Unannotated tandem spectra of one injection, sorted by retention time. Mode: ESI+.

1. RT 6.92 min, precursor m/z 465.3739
top: m/z 283.1711	227.2380
high: m/z 133.0857	231.9797	183.0960	315.2857	269.1989	423.2063	127.1490	360.2899	261.1587	177.1068	403.8372	211.1183	430.2889
mid: m/z 463.4103	255.2318	89.0578	284.1785	322.2168	463.3203	432.3900

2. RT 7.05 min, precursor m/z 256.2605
top: m/z 256.2628
mid: m/z 88.0735
low: m/z 141.9805	191.1625	226.0530	219.2115

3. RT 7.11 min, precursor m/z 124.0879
top: m/z 124.0871
mid: m/z 108.8010

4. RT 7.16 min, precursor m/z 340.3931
top: m/z 340.3962
mid: m/z 323.0087	253.1033	255.1649	310.2003

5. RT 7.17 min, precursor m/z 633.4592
top: m/z 633.4575
low: m/z 630.5071	631.4164	191.1058	322.2349	100.0549	285.2502	619.2747	560.3428	203.1037	413.1845	438.3182	275.1028	419.0334	586.3966	210.1426	227.1496	461.3603	309.1653	353.2670	239.0471	253.1372

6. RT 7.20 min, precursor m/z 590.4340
top: m/z 590.4308	411.3611
mid: m/z 412.3655	429.3755	175.1142
low: m/z 430.3690	283.2688	211.0949	405.2774	397.3116	294.1812	399.2386	235.1789	573.3844	337.2934	411.4391	269.1852	83.0449	307.2699	394.3512	547.2407	250.1846

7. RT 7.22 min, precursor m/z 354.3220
top: m/z 331.3015
high: m/z 354.3188
mid: m/z 332.3013	313.2957	99.0639	147.0830	349.3151	158.9631	265.2497	321.2775	314.2999	352.2933	309.3049	290.0551	258.2330	212.1041	282.1351
low: m/z 115.0552	315.2842	131.0875	251.2677	350.3090

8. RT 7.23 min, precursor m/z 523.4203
top: m/z 523.4141
high: m/z 133.0848	89.0624
mid: m/z 109.0983	283.1709	377.3340	243.1329	327.2014	165.1347	134.0928	329.3036	91.0610	279.2329	239.1552	310.2055	285.2830	403.2114	505.3391	345.1798	372.0462	483.3464

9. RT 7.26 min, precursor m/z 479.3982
top: m/z 479.3922
high: m/z 283.1664	177.1135	89.0611	477.3383
mid: m/z 283.2298	351.1894	106.0636	195.1237	127.1471	241.2470	295.1552	286.2822	267.2283	319.2262	425.3383	270.1846	175.0894	461.3606	444.3520	391.3380	477.3029

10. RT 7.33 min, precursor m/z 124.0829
top: m/z 83.0616

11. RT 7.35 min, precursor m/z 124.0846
top: m/z 124.0874
mid: m/z 124.0336
low: m/z 123.0930	124.1575

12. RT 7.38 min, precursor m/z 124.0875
top: m/z 124.0865
low: m/z 109.0634

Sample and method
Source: Homo sapiens
Mass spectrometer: maXis
Preparation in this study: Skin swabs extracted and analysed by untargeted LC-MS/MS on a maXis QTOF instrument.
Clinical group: healthy
Material: skin swab
Dataset: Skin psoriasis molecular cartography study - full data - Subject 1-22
